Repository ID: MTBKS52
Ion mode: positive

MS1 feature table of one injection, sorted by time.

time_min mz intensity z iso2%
6.92 236.943 1.5e1 - -
6.93 128.959 4.1e1 - -
6.93 182.980 4.1e1 - -
6.93 142.973 1.0e1 - -
6.93 114.977 7.3e0 - -
6.94 102.043 6.1e0 - -
6.95 145.940 1.3e1 - -
6.98 130.023 1.2e1 - -
6.98 126.984 3.0e0 - -
7.00 201.023 1.0e1 - -
7.01 498.166 8.1e0 - -
7.02 141.957 7.0e1 - -
7.02 112.521 1.3e1 - -
7.03 100.512 2.5e1 - -
7.03 102.025 1.3e1 - -
7.04 159.968 3.5e1 - -
7.04 497.131 1.4e1 - -
7.04 100.014 6.1e0 - -
7.05 282.894 9.4e0 - -
7.06 139.029 1.2e1 - -
7.07 115.963 9.1e0 - -
7.07 202.971 6.1e0 - -
7.08 113.964 4.5e1 - -
7.08 125.986 6.1e0 - -
7.09 145.977 5.1e0 - -
7.09 112.016 7.7e1 - -
7.09 110.019 5.6e1 - -
7.11 144.989 9.1e0 - -
7.12 332.086 9.1e0 - -
7.14 141.967 6.2e1 - -
7.14 147.969 1.6e1 - -
7.14 112.524 1.4e1 - -
7.16 100.505 1.7e1 - -
7.16 127.961 4.1e0 - -
7.17 113.016 1.5e1 - -
7.17 185.993 9.1e0 - -
7.19 236.938 2.3e1 - -
7.19 131.972 1.3e1 - -
7.20 149.958 2.0e1 - -
7.20 142.972 1.4e1 - -
7.20 109.525 3.0e0 - -
7.21 153.007 6.1e0 - -
7.23 182.984 5.0e1 - -
7.23 184.982 4.3e1 - -
7.24 141.963 6.6e1 - -
7.25 159.966 3.8e1 - -
7.26 100.509 2.4e1 - -
7.26 112.516 1.1e1 - -
7.26 113.964 3.8e1 - -
7.26 111.520 2.6e1 - -
7.28 112.966 1.2e1 - -
7.30 110.020 6.3e1 - -
7.31 154.985 2.7e1 - -
7.31 130.009 1.5e1 - -
7.33 112.018 8.4e1 - -
7.33 113.969 4.5e1 - -
7.33 182.981 3.5e1 - -
7.33 236.931 1.3e1 - -
7.35 117.930 1.0e1 - -
7.35 131.967 7.1e0 - -
7.36 225.925 5.1e0 - -
7.37 149.963 1.6e1 - -
7.37 110.520 1.2e1 - -
7.37 165.995 8.1e0 - -
7.37 113.963 2.7e1 - -
7.38 141.959 7.5e1 - -
7.39 102.015 1.1e1 - -
7.40 143.960 2.2e1 - -
7.40 258.885 2.1e1 - -
7.42 172.001 2.7e1 - -
7.43 100.512 2.3e1 - -
7.43 140.959 7.7e0 - -
7.45 111.980 1.5e1 - -
7.46 241.887 3.0e1 - -
7.46 127.038 7.1e0 - -
7.47 141.962 7.5e1 - -
7.47 154.003 8.1e0 - -
7.48 159.965 2.7e1 - -
7.48 156.979 2.6e1 - -
7.48 111.517 1.7e1 - -
7.48 210.915 6.1e0 - -
7.49 144.974 6.1e0 - -
7.49 109.031 4.1e0 - -
7.50 113.967 5.0e1 - -
7.50 139.992 1.5e1 - -
7.50 236.932 1.5e1 - -
7.51 142.953 8.0e0 - -
7.52 208.933 7.1e0 - -
7.52 202.954 4.4e0 - -
7.54 182.981 3.4e1 - -
7.57 286.898 9.5e0 - -
7.57 115.966 9.1e0 - -
7.60 100.016 8.1e0 - -
7.61 141.959 5.8e1 - -
7.61 128.945 2.5e1 - -
7.61 258.888 1.8e1 - -
7.63 112.017 9.1e1 - -
7.63 102.018 1.4e1 - -
7.63 113.015 1.4e1 - -
7.64 149.955 1.7e1 - -
7.65 139.025 1.2e1 - -
7.65 151.960 7.1e0 - -
7.67 309.102 8.7e1 - -
7.67 139.990 1.3e1 - -
7.67 121.102 8.1e0 - -
7.69 275.868 6.1e0 - -
7.69 453.264 2.0e1 - -
7.70 227.128 4.8e1 - -
7.71 309.108 8.5e1 - -
7.73 109.022 1.0e1 - -
7.73 101.047 9.1e0 - -
7.75 169.985 1.8e1 - -
7.75 124.957 5.3e0 - -
7.76 141.963 7.4e1 - -
7.77 102.009 8.3e0 - -
7.78 154.987 4.0e1 - -
7.78 158.004 3.3e1 - -
7.80 111.525 2.6e1 - -
7.80 153.980 1.8e1 - -
7.81 112.516 1.7e1 - -
7.81 126.964 8.3e0 - -
7.82 156.973 3.2e1 - -
7.82 144.978 1.4e1 - -
7.83 159.970 3.1e1 - -
7.83 143.966 2.4e1 - -
7.83 102.096 7.1e0 - -
7.85 260.906 4.1e0 - -
7.86 169.979 1.9e1 - -
7.86 128.957 3.7e1 - -
7.86 113.012 1.7e1 - -
7.87 201.010 2.7e1 - -
7.88 112.519 1.6e1 - -
7.89 139.984 1.7e1 - -
7.89 112.528 1.2e1 - -
7.90 113.966 4.8e1 - -
7.90 124.957 5.1e0 - -
7.91 176.972 1.3e1 - -
7.91 182.983 4.6e1 - -
7.91 165.981 1.1e1 - -
7.91 179.001 3.0e0 - -
7.91 131.532 3.0e0 - -
7.92 100.510 2.7e1 - -
7.92 114.969 1.2e1 - -
7.94 169.985 1.5e1 - -
7.95 567.319 6.1e1 - -
7.95 128.959 4.5e1 - -
7.96 111.517 2.4e1 - -
7.97 112.975 8.1e0 - -
7.97 549.292 5.0e1 - -
7.97 172.987 2.5e1 - -
7.97 143.040 5.1e0 - -
7.98 143.965 3.1e1 - -
7.98 301.273 1.3e1 - -
7.98 130.007 1.2e1 - -
7.98 243.875 7.5e0 - -
7.99 109.022 8.1e0 - -
8.00 102.099 7.7e0 - -
8.01 154.995 3.2e1 - -
8.01 139.024 1.1e1 - -
8.01 129.035 7.1e0 - -
8.01 167.997 6.1e0 - -
8.02 101.508 4.1e0 - -
8.04 100.006 6.1e0 - -
8.05 110.022 5.7e1 - -
8.06 185.990 1.1e1 - -
8.07 113.968 4.8e1 - -
8.07 110.523 1.2e1 - -
8.08 110.021 6.1e1 - -
8.08 113.014 1.3e1 - -
8.09 147.986 8.7e0 - -
8.09 115.965 7.3e0 - -
8.10 303.883 2.7e1 - -
8.10 139.030 1.5e1 - -
8.12 176.985 1.3e1 - -
8.12 148.959 1.0e1 - -
8.13 165.982 1.4e1 - -
8.13 110.950 4.1e0 - -
8.14 111.520 3.0e1 - -
8.15 141.968 6.8e1 - -
8.15 569.094 3.0e0 - -
8.17 169.976 1.6e1 - -
8.17 102.502 3.0e0 - -
8.18 102.030 1.4e1 - -
8.19 128.955 3.8e1 - -
8.19 137.995 4.1e0 - -
8.20 113.020 1.8e1 - -
8.22 100.507 2.9e1 - -
8.22 165.989 1.4e1 - -
8.23 156.971 3.8e1 - -
8.23 154.985 3.0e1 - -
8.23 117.936 1.1e1 - -
8.23 253.898 5.1e0 - -
8.24 149.953 2.7e1 - -
8.24 304.877 5.2e0 - -
8.25 201.010 2.3e1 - -
8.25 101.507 5.1e0 - -
8.26 109.019 6.1e0 - -
8.27 141.959 7.5e1 - -
8.28 145.942 2.7e1 - -
8.29 113.968 4.9e1 - -
8.29 234.946 1.4e1 - -
8.29 299.888 5.1e0 - -
8.30 250.176 2.3e1 - -
8.30 130.011 1.3e1 - -
8.30 208.929 6.1e0 - -
8.31 128.956 4.7e1 - -
8.32 158.006 3.2e1 - -
8.32 113.015 2.1e1 - -
8.32 147.966 1.4e1 - -
8.32 125.971 5.1e0 - -
8.32 144.958 4.4e0 - -
8.33 258.885 2.3e1 - -
8.33 112.516 2.1e1 - -
8.34 182.979 4.7e1 - -
8.34 113.964 3.9e1 - -
8.35 111.523 3.9e1 - -
8.35 100.509 2.9e1 - -
8.35 131.964 9.1e0 - -
8.35 100.013 7.1e0 - -
8.36 143.965 2.4e1 - -
8.37 101.063 6.6e0 - -
8.39 101.087 7.5e0 - -
8.40 156.973 3.7e1 - -
8.41 304.876 6.1e0 - -
8.42 303.897 2.5e1 - -
8.42 155.970 4.3e0 - -
8.45 100.509 3.2e1 - -
8.46 176.982 8.3e0 - -
8.46 149.956 2.4e1 - -
8.46 139.994 1.8e1 - -
8.46 185.975 5.1e0 - -
8.47 147.968 1.8e1 - -
8.47 170.974 6.1e0 - -
8.48 145.947 1.8e1 - -
8.49 153.997 1.4e1 - -
8.49 139.028 6.1e0 - -
8.50 128.961 3.6e1 - -
8.50 115.965 9.2e0 - -
8.50 151.952 8.1e0 - -
8.50 110.513 8.0e0 - -
8.52 169.978 1.7e1 - -
8.52 165.984 1.4e1 - -
8.52 140.961 1.3e1 - -
8.53 112.972 1.0e1 - -
8.53 102.029 9.1e0 - -
8.56 243.881 1.4e1 - -
8.56 142.963 1.0e1 - -
8.57 101.504 4.8e0 - -
8.57 225.001 6.1e0 - -
8.57 101.514 5.9e0 - -
8.57 196.995 4.1e0 - -
8.58 282.918 1.4e1 - -
8.59 112.520 1.7e1 - -
8.59 148.969 1.2e1 - -
8.60 172.971 2.5e1 - -
8.60 102.097 6.2e0 - -
8.61 113.967 5.7e1 - -
8.61 265.108 2.3e1 - -
8.61 144.990 1.2e1 - -
8.62 183.984 8.1e0 - -
8.62 125.956 5.1e0 - -
8.62 102.089 8.8e0 - -
8.64 171.987 2.2e1 - -
8.64 110.521 1.2e1 - -
8.65 111.982 1.3e1 - -
8.66 100.507 2.4e1 - -
8.69 159.970 3.1e1 - -
8.72 165.981 1.1e1 - -
8.73 158.000 2.3e1 - -
8.73 100.512 3.2e1 - -
8.73 149.958 2.7e1 - -
8.75 109.029 7.6e0 - -
8.75 167.982 3.2e0 - -
8.78 100.008 7.1e0 - -
8.79 254.898 4.8e0 - -
8.79 141.962 7.5e1 - -
8.79 153.974 1.5e1 - -
8.81 113.025 2.5e1 - -
8.81 160.995 7.1e0 - -
8.82 101.071 1.4e1 - -
8.82 110.516 8.9e0 - -
8.84 520.736 3.0e0 - -
8.84 128.953 4.1e1 - -
8.84 288.298 1.4e1 - -
8.84 102.502 5.1e0 - -
8.86 153.980 1.6e1 - -
8.87 184.990 6.5e1 - -
8.87 145.949 1.9e1 - -
8.87 100.012 1.3e1 - -
8.87 125.969 6.1e0 - -
8.88 141.961 7.4e1 - -
8.91 303.913 2.1e1 - -
8.91 130.021 1.6e1 - -
8.91 131.971 9.1e0 - -
8.92 142.979 1.7e1 - -
8.93 275.892 1.9e1 - -
8.94 149.951 1.7e1 - -
8.95 182.985 4.4e1 - -
8.97 172.988 2.5e1 - -
8.97 208.936 9.0e0 - -
8.98 100.514 3.2e1 - -
8.98 145.952 2.5e1 - -
8.98 112.520 2.2e1 - -
8.98 117.962 6.3e0 - -
9.01 158.004 3.4e1 - -
9.01 102.029 1.5e1 - -
9.01 187.986 1.2e1 - -
9.02 143.955 2.5e1 - -
9.04 141.963 7.1e1 - -
9.04 113.965 4.8e1 - -
9.04 128.951 3.5e1 - -
9.04 112.515 1.5e1 - -
9.04 131.958 5.2e0 - -
9.06 796.329 2.0e1 - -
9.06 113.018 1.9e1 - -
9.06 468.247 1.0e1 - -
9.07 159.970 3.7e1 - -
9.07 790.388 1.3e1 - -
9.08 303.868 1.8e1 - -
9.09 105.071 3.0e1 - -
9.09 126.956 6.2e0 - -
9.11 182.985 4.1e1 - -
9.11 143.965 2.7e1 - -
9.12 112.522 2.1e1 - -
9.12 223.988 1.6e1 - -
9.12 159.966 3.3e1 - -
9.12 121.063 2.8e1 - -
9.12 112.518 2.3e1 - -
9.12 176.972 9.1e0 - -
9.14 199.992 2.4e1 - -
9.14 140.988 1.9e1 - -
9.14 115.965 1.4e1 - -
9.15 111.523 3.4e1 - -
9.15 153.994 1.8e1 - -
9.15 144.990 1.2e1 - -
9.15 141.012 1.1e1 - -
9.16 113.021 2.0e1 - -
9.16 101.071 1.9e1 - -
9.17 388.189 9.0e1 - -
9.17 172.979 2.8e1 - -
9.17 105.071 2.5e1 - -
9.17 145.952 1.9e1 - -
9.17 110.522 1.1e1 - -
9.17 486.103 3.9e1 - -
9.17 121.068 3.1e1 - -
9.18 419.223 5.2e1 - -
9.18 143.959 2.7e1 - -
9.19 221.054 1.7e1 - -
9.19 114.026 8.1e0 - -
9.19 101.013 5.1e0 - -
9.21 145.932 1.3e1 - -
9.23 100.014 9.9e0 - -
9.23 149.955 1.9e1 - -
9.24 101.065 1.7e1 - -
9.25 140.960 1.5e1 - -
9.26 102.017 1.8e1 - -
9.26 147.971 1.6e1 - -
9.27 111.521 3.9e1 - -
9.28 113.019 1.6e1 - -
9.30 184.988 8.5e1 - -
9.30 387.191 1.2e1 - -
9.31 275.873 1.3e1 - -
9.31 102.037 9.6e0 - -
9.31 101.042 5.7e0 - -
9.32 141.970 7.5e1 - -
9.33 112.978 1.0e1 - -
9.36 130.014 1.6e1 - -
9.36 101.505 7.4e0 - -
9.36 111.479 3.0e0 - -
9.39 113.966 4.7e1 - -
9.39 100.511 3.4e1 - -
9.39 154.987 3.1e1 - -
9.40 241.892 5.0e1 - -
9.40 156.977 3.7e1 - -
9.41 101.085 9.1e0 - -
9.41 101.047 7.1e0 - -
9.42 113.969 4.0e1 - -
9.42 131.975 1.2e1 - -
9.43 113.017 2.1e1 - -
9.43 262.864 5.6e0 - -
9.44 159.979 2.3e1 - -
9.44 172.982 2.2e1 - -
9.44 100.021 8.1e0 - -
9.45 182.985 5.6e1 - -
9.45 102.026 1.8e1 - -
9.47 111.521 3.7e1 - -
9.47 102.513 5.1e0 - -
9.49 113.012 1.6e1 - -
9.49 102.094 6.1e0 - -
9.49 316.307 5.2e0 - -
9.49 155.976 4.1e0 - -
9.50 141.964 8.7e1 - -
9.50 143.958 2.6e1 - -
9.50 117.947 7.1e0 - -
9.51 172.980 3.3e1 - -
9.51 140.993 1.6e1 - -
9.51 144.981 1.4e1 - -
9.51 102.007 8.5e0 - -
9.52 100.004 8.1e0 - -
9.52 110.535 6.2e0 - -
